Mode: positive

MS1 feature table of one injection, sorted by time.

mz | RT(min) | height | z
894.536 | 10.60 | 1.8e4 | 1
544.340 | 10.60 | 1.7e4 | -
764.547 | 10.60 | 1.7e4 | -
740.518 | 10.60 | 1.7e4 | -
838.629 | 10.60 | 1.6e4 | 1
328.897 | 10.60 | 1.5e4 | -
824.535 | 10.60 | 1.4e4 | 1
218.911 | 10.60 | 1.4e4 | -
465.245 | 10.60 | 1.3e4 | -
216.947 | 10.60 | 1.3e4 | -
860.615 | 10.60 | 1.2e4 | -
424.268 | 10.60 | 1.1e4 | -
870.545 | 10.60 | 1.1e4 | -
721.478 | 10.60 | 1.0e4 | -
336.218 | 10.60 | 1.0e4 | -
701.558 | 10.60 | 9.9e3 | -
384.789 | 10.60 | 9.5e3 | -
223.990 | 10.60 | 9.3e3 | -
199.950 | 10.60 | 9.3e3 | -
345.205 | 10.60 | 8.9e3 | -
800.520 | 10.60 | 8.8e3 | -
437.780 | 10.60 | 8.7e3 | 2
802.518 | 10.60 | 8.3e3 | 1
866.511 | 10.60 | 7.6e3 | -
738.528 | 10.60 | 7.2e3 | -
291.645 | 10.60 | 6.7e3 | -
731.606 | 10.61 | 2.4e4 | -
720.578 | 10.61 | 2.2e4 | 1
426.319 | 10.61 | 2.1e4 | 2
361.272 | 10.61 | 1.9e4 | -
702.545 | 10.61 | 1.9e4 | -
372.780 | 10.61 | 1.8e4 | -
380.270 | 10.61 | 1.8e4 | -
395.758 | 10.61 | 1.8e4 | -
797.622 | 10.61 | 1.6e4 | -
763.605 | 10.61 | 1.6e4 | -
753.543 | 10.61 | 1.6e4 | -
489.756 | 10.61 | 1.6e4 | -
497.197 | 10.61 | 1.6e4 | -
707.541 | 10.61 | 1.6e4 | -
390.775 | 10.61 | 1.5e4 | 2
405.789 | 10.61 | 1.4e4 | 2
383.787 | 10.61 | 1.3e4 | -
331.844 | 10.61 | 1.3e4 | -
385.278 | 10.61 | 1.3e4 | -
404.789 | 10.61 | 1.2e4 | -
417.293 | 10.61 | 1.2e4 | -
337.203 | 10.61 | 1.1e4 | -
601.522 | 10.61 | 1.0e4 | -
490.813 | 10.61 | 9.9e3 | -
422.229 | 10.61 | 9.6e3 | 2
719.583 | 10.61 | 9.5e3 | -
264.268 | 10.61 | 9.1e3 | -
403.271 | 10.61 | 9.0e3 | -
476.308 | 10.61 | 8.5e3 | -
716.514 | 10.61 | 7.3e3 | -
472.734 | 10.61 | 7.1e3 | -
320.201 | 10.61 | 6.7e3 | -
373.758 | 10.61 | 6.4e3 | -
609.528 | 10.61 | 6.3e3 | -
611.532 | 10.61 | 6.3e3 | -
445.819 | 10.61 | 6.2e3 | -
484.286 | 10.61 | 6.1e3 | -
393.743 | 10.61 | 6.1e3 | -
462.820 | 10.61 | 5.3e3 | -
862.616 | 10.61 | 5.1e3 | -
408.791 | 10.61 | 5.1e3 | -
627.532 | 10.61 | 2.4e4 | 1
100.957 | 10.61 | 2.2e4 | -
603.538 | 10.61 | 1.9e4 | 1
577.517 | 10.61 | 1.7e4 | 1
242.916 | 10.61 | 1.5e4 | -
343.787 | 10.61 | 1.3e4 | -
599.504 | 10.61 | 1.2e4 | -
625.516 | 10.61 | 1.2e4 | -
248.900 | 10.61 | 9.8e3 | -
719.432 | 10.61 | 8.0e3 | -
270.625 | 10.61 | 8.0e3 | -
370.753 | 10.61 | 7.4e3 | -
629.544 | 10.61 | 7.3e3 | -
327.209 | 10.61 | 7.2e3 | -
421.734 | 10.61 | 7.0e3 | -
925.506 | 10.61 | 6.6e3 | -
390.276 | 10.61 | 6.0e3 | -
360.847 | 10.61 | 5.6e3 | -
299.887 | 10.62 | 1.4e4 | -
407.758 | 10.62 | 1.4e4 | -
575.501 | 10.62 | 1.1e4 | -
167.988 | 10.62 | 1.0e4 | -
347.822 | 10.62 | 1.0e4 | -
303.884 | 10.62 | 9.7e3 | -
173.929 | 10.62 | 7.3e3 | -
265.900 | 10.62 | 6.2e3 | -
335.165 | 10.62 | 6.1e3 | -
370.248 | 10.62 | 6.0e3 | -
359.166 | 10.62 | 5.7e3 | -
471.720 | 10.62 | 5.6e3 | -
406.750 | 10.62 | 5.1e3 | -
163.990 | 10.62 | 2.2e4 | -
124.957 | 10.62 | 2.0e4 | -
603.529 | 10.62 | 2.0e4 | 1
379.248 | 10.62 | 1.3e4 | -
186.956 | 10.63 | 1.3e4 | -
369.352 | 10.63 | 1.2e4 | -
182.961 | 10.63 | 1.2e4 | -
243.922 | 10.63 | 6.7e3 | -
69.994 | 10.63 | 5.3e3 | -
184.985 | 10.63 | 4.8e3 | -
174.954 | 10.63 | 2.5e4 | -
247.167 | 10.63 | 2.2e4 | 1
115.964 | 10.63 | 1.9e4 | -
197.915 | 10.63 | 1.1e4 | -
238.943 | 10.63 | 1.0e4 | -
279.092 | 10.63 | 8.6e3 | -
261.888 | 10.63 | 7.0e3 | -
215.927 | 10.63 | 6.9e3 | -
259.892 | 10.63 | 5.5e3 | -
189.113 | 10.63 | 4.5e3 | -
100.510 | 10.63 | 4.4e3 | -
111.983 | 10.64 | 2.0e4 | -
133.929 | 10.64 | 1.4e4 | -
68.994 | 10.64 | 1.2e4 | -
163.098 | 10.64 | 1.1e4 | -
91.504 | 10.64 | 1.1e4 | -
165.113 | 10.64 | 1.0e4 | -
99.513 | 10.64 | 8.7e3 | -
117.958 | 10.64 | 6.6e3 | -
201.975 | 10.64 | 5.6e3 | -
296.858 | 10.64 | 5.1e3 | -
293.857 | 10.64 | 4.2e3 | -
184.002 | 10.64 | 2.0e4 | -
278.891 | 10.64 | 1.3e4 | -
141.001 | 10.64 | 1.1e4 | -
272.933 | 10.64 | 9.0e3 | -
149.082 | 10.64 | 7.4e3 | -
127.965 | 10.64 | 7.2e3 | -
101.950 | 10.64 | 5.4e3 | -
118.065 | 10.65 | 1.4e4 | -
272.936 | 10.65 | 8.5e3 | -
156.985 | 10.65 | 8.3e3 | -
262.915 | 10.65 | 4.7e3 | -
136.463 | 10.66 | 4.6e3 | -
61.008 | 10.66 | 1.0e4 | -
149.956 | 10.67 | 7.9e3 | -
231.904 | 10.67 | 6.7e3 | -
392.814 | 10.67 | 1.4e4 | -
265.903 | 10.67 | 5.4e3 | -
73.532 | 10.67 | 5.2e3 | -
56.966 | 10.67 | 4.8e3 | -
167.549 | 10.68 | 4.5e3 | -
129.068 | 10.68 | 4.4e3 | -
275.888 | 10.68 | 1.8e4 | -
156.041 | 10.68 | 8.0e3 | 2
189.962 | 10.68 | 5.6e3 | -
256.951 | 10.68 | 4.6e3 | -
282.903 | 10.68 | 4.3e3 | -
325.870 | 10.68 | 4.2e3 | -
262.919 | 10.68 | 4.2e3 | -
123.040 | 10.69 | 1.6e4 | -
347.817 | 10.69 | 8.9e3 | -
344.876 | 10.69 | 4.4e3 | -
260.925 | 10.70 | 2.3e4 | -
167.013 | 10.70 | 2.3e4 | -
82.014 | 10.70 | 9.1e3 | -
297.872 | 10.70 | 9.0e3 | -
276.895 | 10.70 | 8.5e3 | -
176.554 | 10.70 | 4.1e3 | -
176.970 | 10.71 | 8.8e3 | -
237.907 | 10.71 | 6.5e3 | -
244.946 | 10.71 | 5.5e3 | -
89.941 | 10.71 | 5.2e3 | -
372.870 | 10.71 | 4.7e3 | -
257.979 | 10.71 | 4.5e3 | -
223.990 | 10.71 | 4.5e3 | -
148.977 | 10.71 | 7.6e3 | -
273.955 | 10.71 | 6.5e3 | -
231.907 | 10.72 | 5.7e3 | -
171.992 | 10.73 | 1.7e4 | -
168.024 | 10.73 | 4.5e3 | -
226.955 | 10.74 | 4.1e3 | -
197.172 | 10.75 | 1.2e4 | -
231.904 | 10.77 | 4.4e3 | -
279.913 | 10.77 | 4.2e3 | -
302.928 | 10.79 | 7.6e3 | -
177.949 | 10.80 | 1.2e4 | -
218.974 | 10.84 | 1.3e4 | -
98.513 | 10.84 | 8.0e3 | -
279.092 | 10.84 | 7.5e3 | -
258.887 | 10.85 | 1.2e4 | -
199.976 | 10.85 | 5.0e3 | -
307.905 | 10.86 | 5.8e3 | -
261.898 | 10.86 | 5.3e3 | -
275.885 | 10.87 | 4.4e3 | -
276.895 | 10.88 | 1.0e4 | -
248.897 | 10.88 | 6.4e3 | -
72.937 | 10.89 | 4.3e3 | -
336.908 | 10.90 | 4.8e3 | -
166.470 | 10.90 | 4.7e3 | -
157.464 | 10.90 | 4.0e3 | -
318.898 | 10.91 | 9.8e3 | 1
